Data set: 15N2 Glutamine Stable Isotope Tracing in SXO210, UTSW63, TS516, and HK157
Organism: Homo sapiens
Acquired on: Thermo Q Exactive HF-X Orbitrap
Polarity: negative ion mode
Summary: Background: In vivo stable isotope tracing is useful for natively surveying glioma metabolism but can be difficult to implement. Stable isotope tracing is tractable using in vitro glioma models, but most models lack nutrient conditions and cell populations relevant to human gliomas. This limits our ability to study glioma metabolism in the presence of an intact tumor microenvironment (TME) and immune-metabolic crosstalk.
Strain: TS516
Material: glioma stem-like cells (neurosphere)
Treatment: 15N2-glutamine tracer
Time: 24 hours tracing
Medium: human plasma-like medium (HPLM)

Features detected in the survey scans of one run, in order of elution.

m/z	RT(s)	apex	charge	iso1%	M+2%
312.849	672	1.0e5	-	-	-
286.973	672	7.2e4	-	-	-
239.871	673	6.0e5	-	-	-
242.872	673	5.8e5	-	-	-
236.870	673	5.5e5	-	-	-
160.892	673	2.7e5	-	-	-
159.894	673	2.5e5	-	-	-
156.894	673	1.9e5	-	-	-
318.848	673	1.8e5	-	-	-
164.895	673	1.6e5	-	-	-
161.894	673	1.4e5	-	-	-
317.848	673	7.2e4	-	-	-
314.847	673	7.1e4	-	-	-
241.870	673	6.5e4	-	-	-
235.871	673	4.2e4	-	-	-
304.078	673	3.9e4	-	-	-
162.893	674	3.5e5	-	-	-
158.893	674	1.4e5	-	-	-
316.847	674	1.2e5	-	-	-
315.848	674	1.1e5	-	-	-
320.850	674	7.5e4	-	-	-
185.010	676	5.8e5	-	-	-
224.848	676	6.0e4	-	-	-
280.957	678	4.3e4	-	-	-
204.913	679	8.3e4	-	-	-
178.972	680	9.0e4	-	-	-
368.919	680	6.0e4	-	-	-
292.946	680	4.2e4	-	-	-
156.991	682	7.8e5	-	-	-
136.015	683	7.7e5	-	-	-
236.918	684	1.1e5	-	-	-
119.010	684	4.8e4	-	-	-
178.972	686	9.9e4	-	-	-
116.983	686	8.0e4	-	-	-
196.983	686	7.7e4	-	-	-
116.905	686	5.8e4	-	-	-
384.893	686	5.6e4	-	-	-
248.057	686	4.6e4	-	-	-
191.019	687	7.9e5	-	-	-
318.921	687	8.6e4	-	-	-
230.529	687	7.5e4	-	-	-
143.991	687	5.1e4	-	-	-
96.977	687	4.9e4	-	-	-
251.032	687	4.2e4	-	-	-
462.066	690	1.0e5	-	-	-
521.983	690	5.7e4	-	-	-
119.059	690	4.3e4	-	-	-
99.006	691	4.8e5	-	-	-
161.959	691	2.2e5	-	-	-
246.981	691	2.0e5	-	-	-
188.970	691	1.7e5	-	-	-
385.114	691	4.1e4	-	-	-
194.900	691	3.9e4	-	-	-
270.942	693	4.2e4	-	-	-
116.952	694	6.5e4	-	-	-
169.031	694	6.2e4	-	-	-
141.020	696	4.2e4	-	-	-
99.020	696	3.9e4	-	-	-
638.965	697	6.9e4	-	-	-
616.983	697	6.6e4	-	-	-
140.986	697	5.7e4	-	-	-
289.009	698	1.2e5	-	-	-
622.991	698	7.9e4	-	-	-
300.000	698	5.3e4	-	-	-
579.027	699	6.3e5	1	22	5
113.024	699	2.0e5	-	-	-
402.994	699	1.2e5	-	-	-
660.946	699	5.1e4	-	-	-
601.009	700	1.4e5	-	-	-
119.037	700	4.7e4	-	-	-
116.025	701	1.8e5	-	-	-
168.986	701	6.5e4	-	-	-
203.021	703	2.3e5	-	-	-
344.958	704	1.0e5	-	-	-
338.988	704	7.3e4	-	-	-
159.031	704	6.0e4	-	-	-
96.977	704	4.7e4	-	-	-
230.032	704	4.2e4	-	-	-
156.991	705	7.5e5	-	-	-
89.014	705	6.1e4	-	-	-
141.013	705	4.4e4	-	-	-
254.961	707	8.6e4	-	-	-
136.015	710	7.1e5	-	-	-
131.082	710	1.0e5	-	-	-
165.019	711	7.8e5	-	-	-
137.003	711	6.0e5	-	-	-
76.970	711	1.3e5	-	-	-
156.001	712	1.1e5	-	-	-
213.085	712	7.0e4	-	-	-
121.004	712	5.3e4	-	-	-
132.982	713	4.3e4	-	-	-
262.955	714	2.3e5	-	-	-
485.198	716	1.6e5	1	22	-
144.975	716	7.1e4	-	-	-
178.972	717	8.1e4	-	-	-
194.857	717	5.0e4	-	-	-
169.029	718	7.4e4	-	-	-
141.047	718	5.2e4	-	-	-
141.020	718	4.1e4	-	-	-
328.984	719	8.7e4	-	-	-
137.003	721	7.3e5	-	-	-
384.834	723	3.9e4	-	-	-
224.846	724	6.0e4	-	-	-
171.066	724	4.3e4	-	-	-
385.114	724	4.2e4	-	-	-
193.911	724	4.2e4	-	-	-
135.045	724	4.1e4	-	-	-
410.987	724	4.1e4	-	-	-
116.951	725	1.9e5	-	-	-
156.991	726	6.5e5	-	-	-
116.925	727	7.9e4	-	-	-
224.847	727	7.3e4	-	-	-
274.887	727	4.9e4	-	-	-
194.900	728	8.0e4	-	-	-
168.985	728	6.4e4	-	-	-
168.949	728	5.9e4	-	-	-
119.011	728	4.5e4	-	-	-
140.986	728	4.3e4	-	-	-
176.895	730	9.7e4	-	-	-
118.932	731	7.8e4	-	-	-
146.966	731	4.5e4	-	-	-
220.913	731	4.5e4	-	-	-
118.927	732	2.9e5	-	-	-
99.926	732	1.2e5	-	-	-
270.888	732	1.1e5	-	-	-
96.977	732	4.8e4	-	-	-
137.003	733	7.7e5	-	-	-
116.931	733	9.3e4	-	-	-
134.047	733	9.0e4	-	-	-
165.019	734	7.3e5	-	-	-
196.902	734	2.5e5	-	-	-
194.856	734	1.4e5	-	-	-
351.860	734	7.9e4	-	-	-
316.890	734	6.7e4	-	-	-
114.934	735	5.6e5	-	-	-
192.911	735	5.3e5	-	-	-
134.894	735	4.6e5	-	-	-
194.955	737	1.6e5	1	17	-
136.891	737	1.3e5	-	-	-
194.901	737	1.1e5	-	-	-
216.853	737	7.5e4	-	-	-
138.910	737	5.7e4	-	-	-
135.894	737	4.8e4	-	-	-
236.887	737	4.7e4	-	-	-
196.904	738	1.7e5	1	13	-
278.981	738	1.4e5	-	-	-
156.991	739	7.3e5	-	-	-
273.883	739	4.6e5	-	-	-
350.860	739	2.8e5	-	-	-
116.905	739	1.9e5	-	-	-
194.855	739	1.5e5	-	-	-
274.880	739	1.3e5	1	28	-
428.837	739	5.0e4	-	-	-
116.932	739	4.7e4	-	-	-
360.989	740	4.4e4	-	-	-
197.903	740	4.2e4	-	-	-
116.931	741	8.4e4	-	-	-
168.948	742	7.4e4	-	-	-
194.912	742	6.0e4	-	-	-
115.920	742	4.4e4	-	-	-
384.831	742	4.3e4	-	-	-
360.932	744	6.9e4	-	-	-
426.961	744	3.9e4	-	-	-
452.884	744	3.9e4	-	-	-
158.989	745	6.6e4	-	-	-
119.010	745	5.2e4	-	-	-
119.059	745	4.2e4	-	-	-
270.101	746	1.6e5	-	-	-
263.012	746	4.8e4	-	-	-
165.019	748	8.5e5	-	-	-
112.937	748	2.1e5	-	-	-
194.956	748	1.0e5	-	-	-
187.097	748	4.5e4	-	-	-
385.111	752	4.3e4	-	-	-
194.909	753	1.5e5	-	-	-
119.037	753	4.1e4	-	-	-
141.048	754	4.8e4	-	-	-
164.011	756	4.8e4	-	-	-
223.020	760	1.0e5	-	-	-
184.938	761	4.8e4	-	-	-
330.033	761	4.5e4	-	-	-
176.010	762	1.8e5	-	-	-
141.020	762	3.8e4	-	-	-
142.996	765	6.2e4	-	-	-
119.037	765	4.1e4	-	-	-
116.952	766	6.0e4	-	-	-
141.048	766	4.5e4	-	-	-
204.005	768	4.7e5	1	9	-
117.009	768	9.2e4	-	-	-
185.118	768	4.1e4	-	-	-
156.991	769	6.9e5	-	-	-
160.015	769	3.2e5	1	9	-
192.023	769	1.1e5	-	-	-
401.982	769	1.0e5	-	-	-
461.990	769	6.0e4	-	-	-
395.974	769	4.6e4	-	-	-
96.977	769	4.0e4	-	-	-
285.989	769	4.0e4	-	-	-
342.044	770	5.2e5	1	13	-
240.051	770	4.9e5	1	11	-
